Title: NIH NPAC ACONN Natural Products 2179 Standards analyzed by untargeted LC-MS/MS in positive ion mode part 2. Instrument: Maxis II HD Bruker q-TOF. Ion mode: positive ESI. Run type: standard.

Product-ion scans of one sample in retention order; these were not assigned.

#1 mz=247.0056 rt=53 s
90.903 159 / 97.010 65 / 108.912 67
109.976 69 / 125.002 231 / 140.996 52
141.986 72 / 143.013 434 / 143.983 430
153.891 155 / 159.007 999 / 168.918 222
168.992 309 / 171.904 394 / 186.929 716
187.002 771 / 189.917 155 / 204.936 91

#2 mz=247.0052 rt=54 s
90.900 122 / 97.003 76 / 99.002 91
125.000 203 / 140.996 237 / 143.012 617
143.983 316 / 153.894 270 / 155.893 64
157.010 92 / 159.007 999 / 168.917 273
168.994 144 / 171.903 258 / 186.928 507
187.002 676 / 189.915 234 / 204.940 100

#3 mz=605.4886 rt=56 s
152.948 628 / 155.935 251 / 168.962 98
170.958 999 / 171.960 79 / 173.948 87
188.971 162 / 454.950 80 / 536.488 126
545.491 762 / 545.977 123 / 546.014 71
565.959 121 / 566.963 79 / 567.968 77
575.496 154 / 575.976 77 / 576.508 68

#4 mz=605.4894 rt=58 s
137.925 167 / 152.947 656 / 153.947 169
155.933 260 / 170.957 999 / 173.946 126
188.969 292 / 247.934 72 / 321.938 82
341.940 83 / 489.488 80 / 527.476 136
544.494 68 / 545.489 910 / 545.995 267
546.477 118 / 566.498 83 / 575.489 137

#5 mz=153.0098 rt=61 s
78.995 332 / 79.022 76 / 88.993 155
90.978 195 / 97.008 999 / 101.015 218
104.992 131 / 106.974 98 / 108.991 153
110.019 330 / 118.018 110 / 123.009 239
125.001 56 / 132.013 64 / 134.984 50
140.980 340 / 141.018 273 / 141.988 129

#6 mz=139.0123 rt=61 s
76.964 41 / 78.996 347 / 79.021 41
82.002 31 / 88.992 59 / 96.003 37
97.007 999 / 98.999 25 / 100.992 54
104.958 83 / 104.995 22 / 105.968 38
108.987 53 / 115.017 25 / 120.989 25
122.970 118 / 127.973 26

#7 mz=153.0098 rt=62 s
78.995 197 / 79.022 106 / 82.007 33
90.944 33 / 90.974 68 / 97.007 999
101.014 275 / 104.996 84 / 108.989 49
110.019 124 / 118.014 163 / 122.971 66
123.007 283 / 127.002 123 / 138.999 92
140.981 211 / 141.017 194 / 141.985 120

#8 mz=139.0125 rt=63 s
76.958 55 / 77.012 40 / 78.996 205
86.992 38 / 87.989 54 / 88.986 72
95.015 60 / 97.007 999 / 97.997 43
99.006 59 / 100.995 33 / 105.010 47
109.012 158 / 118.017 95 / 122.967 122
122.999 42 / 123.976 48 / 127.983 40

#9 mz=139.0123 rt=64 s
78.996 480 / 79.025 46 / 79.973 39
88.000 42 / 88.993 105 / 92.994 38
95.012 51 / 95.999 52 / 97.008 999
104.960 108 / 105.009 39 / 108.989 58
110.014 52 / 115.023 50 / 118.016 101
118.987 40 / 122.969 74 / 125.956 51

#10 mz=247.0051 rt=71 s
90.904 112 / 108.911 57 / 109.977 55
125.001 295 / 125.968 82 / 140.996 164
143.012 530 / 143.983 168 / 153.893 279
159.006 999 / 160.008 66 / 168.917 395
168.991 428 / 171.903 370 / 185.008 72
186.928 672 / 187.003 729 / 189.919 155

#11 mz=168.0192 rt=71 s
78.012 133 / 91.983 132 / 93.022 84
100.001 750 / 100.993 119 / 101.006 126
101.999 999 / 102.970 169 / 102.999 135
108.016 694 / 109.007 451 / 110.010 122
111.003 280 / 120.982 86 / 138.017 384
139.993 121 / 152.000 193 / 152.968 126

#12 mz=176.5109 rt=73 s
76.998 67 / 77.989 34 / 86.003 293
86.994 102 / 95.009 999 / 96.001 162
97.007 20 / 104.014 507 / 105.012 25
107.001 21 / 116.006 251 / 117.003 24
125.010 114 / 146.007 123

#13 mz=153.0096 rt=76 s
78.996 539 / 79.024 111 / 88.991 132
97.008 999 / 101.014 304 / 104.993 163
106.991 80 / 108.990 133 / 109.010 89
110.017 90 / 115.019 157 / 118.017 99
122.968 86 / 123.007 181 / 140.983 177
141.016 423 / 141.985 165 / 142.996 80

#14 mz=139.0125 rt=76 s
78.996 406 / 81.015 42 / 86.005 47
86.978 51 / 87.993 37 / 88.992 124
95.997 46 / 97.008 999 / 99.001 58
101.998 38 / 104.960 80 / 105.001 67
109.012 162 / 115.019 54 / 118.014 72
121.996 58 / 122.969 102 / 123.977 84

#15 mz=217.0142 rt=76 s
78.997 163 / 79.020 56 / 82.983 50
88.001 94 / 95.008 161 / 97.006 148
105.016 75 / 106.011 72 / 114.019 54
139.002 185 / 140.976 52 / 141.986 247
146.006 112 / 156.974 56 / 157.011 999
159.008 88 / 174.976 50 / 189.862 45

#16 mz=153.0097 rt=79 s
72.936 79 / 78.997 238 / 79.023 72
90.980 133 / 97.007 999 / 101.013 96
104.996 101 / 109.014 53 / 110.019 261
118.016 137 / 120.991 85 / 122.969 108
123.008 282 / 139.000 125 / 140.978 125
141.017 159 / 141.988 150 / 142.999 137

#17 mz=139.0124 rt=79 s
78.997 333 / 79.020 65 / 87.000 41
88.991 75 / 95.011 56 / 97.008 999
100.994 64 / 101.997 34 / 104.012 47
104.958 48 / 108.989 66 / 109.010 37
111.024 43 / 115.015 79 / 118.016 85
120.008 55 / 120.986 34 / 122.968 32

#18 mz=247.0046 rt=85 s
90.902 135 / 97.007 70 / 109.976 64
125.002 211 / 125.971 76 / 140.996 147
141.016 89 / 143.011 430 / 143.983 443
153.894 169 / 157.012 99 / 159.008 999
168.917 218 / 168.990 93 / 171.905 456
186.929 454 / 187.002 691 / 189.916 154

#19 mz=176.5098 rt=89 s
76.998 62 / 77.987 22 / 86.003 294
86.994 84 / 95.009 999 / 96.002 115
104.014 385 / 105.012 46 / 107.001 36
116.006 247 / 117.999 25 / 125.011 118
146.008 107

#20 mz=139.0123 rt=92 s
72.936 40 / 74.897 47 / 75.986 43
78.997 550 / 79.020 122 / 87.993 53
95.004 58 / 96.970 44 / 97.007 999
97.996 64 / 99.003 80 / 104.957 150
109.012 50 / 115.018 163 / 118.018 120
120.990 98 / 122.969 163 / 125.955 43

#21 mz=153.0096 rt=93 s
78.996 532 / 88.995 117 / 90.978 90
97.008 999 / 101.015 209 / 104.995 204
108.990 123 / 109.010 83 / 110.020 87
118.017 126 / 123.008 343 / 125.004 72
125.957 68 / 132.014 77 / 138.999 69
140.979 233 / 141.016 268 / 141.992 170

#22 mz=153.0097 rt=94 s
78.995 109 / 79.019 61 / 90.979 51
97.008 999 / 101.014 250 / 104.992 238
108.988 108 / 109.008 122 / 110.018 156
118.016 211 / 120.991 89 / 122.965 121
123.010 111 / 139.001 169 / 140.980 265
141.015 239 / 141.985 58 / 142.996 48

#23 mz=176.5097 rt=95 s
76.997 55 / 77.990 27 / 86.003 303
86.992 147 / 87.992 25 / 91.055 30
95.009 999 / 96.001 166 / 97.005 44
104.014 452 / 107.001 35 / 108.994 21
116.006 425 / 118.000 24 / 125.011 187
146.007 207

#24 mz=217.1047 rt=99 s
78.997 55 / 79.021 25 / 86.003 17
86.994 23 / 95.010 35 / 97.006 109
117.003 17 / 139.000 64 / 141.988 112
147.007 39 / 148.004 18 / 156.972 24
157.012 197 / 158.989 17 / 164.990 19
174.986 37 / 204.983 20 / 217.105 999

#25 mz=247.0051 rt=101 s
90.904 100 / 97.006 103 / 108.913 167
125.001 259 / 140.994 113 / 143.011 501
143.983 505 / 153.892 109 / 158.974 97
159.008 999 / 161.996 106 / 168.917 202
168.990 571 / 171.902 368 / 186.928 556
187.003 927 / 189.913 157 / 204.937 95

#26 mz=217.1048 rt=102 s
95.009 10 / 96.006 24 / 97.007 117
104.014 21 / 105.012 26 / 106.009 17
116.005 10 / 117.999 10 / 121.000 15
123.977 24 / 139.001 48 / 141.989 50
143.984 35 / 148.000 9 / 157.012 160
174.988 11 / 186.942 11 / 217.105 999

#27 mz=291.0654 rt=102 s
97.030 507 / 98.973 396 / 110.975 278
128.986 615 / 140.986 394 / 146.995 407
158.998 415 / 195.042 333 / 201.007 310
205.003 441 / 219.017 734 / 230.010 427
237.056 291 / 245.033 434 / 248.023 934
252.059 297 / 261.065 999 / 287.049 381

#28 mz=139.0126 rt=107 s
77.016 59 / 78.996 231 / 79.016 68
88.991 232 / 91.982 88 / 95.030 37
97.007 999 / 102.997 41 / 104.014 33
105.968 66 / 106.010 111 / 109.012 35
110.011 37 / 118.016 37 / 119.017 41
120.989 38 / 122.969 94 / 123.974 62

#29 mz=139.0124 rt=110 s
78.995 233 / 79.020 57 / 87.994 79
88.991 61 / 92.968 41 / 96.000 34
97.007 999 / 99.004 116 / 100.001 76
102.981 38 / 104.016 60 / 104.959 81
106.012 37 / 109.009 62 / 109.997 34
118.014 75 / 122.966 67 / 125.955 34

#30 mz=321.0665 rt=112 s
79.021 999 / 98.975 585 / 110.975 154
116.986 243 / 124.991 146 / 128.986 380
134.996 124 / 143.002 185 / 149.012 127
153.009 116 / 158.997 174 / 161.013 304
170.996 139 / 177.007 288 / 195.016 158
203.023 219 / 219.019 304 / 237.028 239
